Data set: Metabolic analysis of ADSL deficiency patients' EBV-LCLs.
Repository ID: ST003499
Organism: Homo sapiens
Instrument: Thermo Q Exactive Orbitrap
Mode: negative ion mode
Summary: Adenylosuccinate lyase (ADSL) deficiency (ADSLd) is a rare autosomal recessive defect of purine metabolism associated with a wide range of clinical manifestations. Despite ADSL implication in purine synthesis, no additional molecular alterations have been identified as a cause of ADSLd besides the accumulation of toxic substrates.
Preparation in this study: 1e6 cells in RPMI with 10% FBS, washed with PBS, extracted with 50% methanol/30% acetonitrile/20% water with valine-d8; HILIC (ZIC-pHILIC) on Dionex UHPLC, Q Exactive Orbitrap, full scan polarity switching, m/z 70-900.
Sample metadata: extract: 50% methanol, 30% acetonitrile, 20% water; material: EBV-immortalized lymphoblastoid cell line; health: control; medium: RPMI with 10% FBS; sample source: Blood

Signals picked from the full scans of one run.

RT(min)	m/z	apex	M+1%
12.83	144.975	5.2e5	-
12.83	199.007	1.9e5	-
12.83	143.035	1.2e5	-
12.83	158.082	9.2e4	-
12.83	113.036	8.7e4	-
12.83	149.009	8.3e4	-
12.83	176.944	8.1e4	-
12.83	241.217	5.9e4	-
12.83	198.023	5.6e4	-
12.85	275.089	1.8e5	-
12.85	652.801	1.4e5	-
12.85	139.007	5.8e4	-
12.87	336.888	2.9e5	-
12.87	434.865	2.6e5	-
12.87	500.973	2.1e5	-
12.87	456.847	1.4e5	-
12.87	480.983	1.1e5	-
12.87	358.870	1.1e5	-
12.87	296.820	8.8e4	-
12.87	674.783	8.1e4	-
12.87	338.067	6.5e4	-
12.87	574.797	5.1e4	-
12.89	424.978	1.0e5	-
12.89	172.142	9.8e4	-
12.89	742.069	8.8e4	-
12.89	303.084	7.5e4	-
12.89	254.876	7.1e4	-
12.89	95.976	5.1e4	-
12.91	282.963	3.1e5	-
12.91	238.911	2.4e5	-
12.91	150.971	1.2e5	-
12.91	309.507	8.2e4	-
12.91	196.976	6.0e4	-
12.91	182.997	5.1e4	-
12.93	96.977	2.0e5	-
12.93	219.164	1.3e5	-
12.93	202.982	1.2e5	-
12.93	282.953	1.1e5	-
12.93	576.806	1.1e5	-
12.93	99.009	9.2e4	-
12.93	249.171	7.2e4	-
12.93	180.981	7.1e4	-
12.93	284.911	6.9e4	-
12.93	261.073	6.1e4	-
12.95	140.986	8.2e4	-
12.95	478.829	7.1e4	-
12.95	349.055	5.4e4	-
12.97	125.900	1.7e5	-
12.97	179.884	6.2e4	-
12.97	109.030	6.0e4	-
12.97	386.980	5.7e4	-
12.99	80.965	3.0e5	-
12.99	155.108	7.8e4	-
12.99	219.142	5.8e4	-
12.99	251.148	5.2e4	-
12.99	139.040	5.1e4	-
12.99	171.031	5.1e4	-
13.02	98.025	4.8e5	-
13.02	305.069	3.0e5	28
13.02	611.146	3.0e5	34
13.02	427.026	1.1e5	-
13.02	745.904	5.3e4	-
13.04	387.046	1.4e5	-
13.04	209.030	1.3e5	-
13.04	271.057	1.0e5	-
13.04	130.095	6.8e4	-
13.06	289.068	5.2e5	9
13.06	115.040	4.5e5	-
13.06	205.160	8.2e4	-
13.06	229.072	8.1e4	-
13.06	264.161	6.3e4	-
13.06	647.930	6.2e4	-
13.06	141.019	5.6e4	-
13.08	263.475	5.0e5	25
13.08	603.967	2.0e5	-
13.08	527.974	2.0e5	-
13.08	625.948	1.7e5	-
13.08	543.936	1.1e5	-
13.08	236.024	1.1e5	-
13.08	545.969	7.1e4	-
13.08	220.976	7.0e4	-
13.08	140.966	6.4e4	-
13.08	137.001	5.8e4	-
13.08	109.041	5.4e4	-
13.10	116.929	2.9e5	-
13.10	96.977	2.0e5	-
13.10	96.973	1.5e5	-
13.10	346.056	1.0e5	-
13.10	219.186	9.0e4	-
13.10	252.491	7.7e4	-
13.10	723.923	7.6e4	-
13.10	641.913	6.7e4	-
13.12	87.009	3.2e5	-
13.12	88.988	2.7e5	-
13.12	76.970	2.2e5	-
13.12	137.024	8.8e4	-
13.12	93.019	7.7e4	-
13.12	264.474	6.4e4	-
13.12	271.464	6.2e4	-
13.12	193.035	5.9e4	-
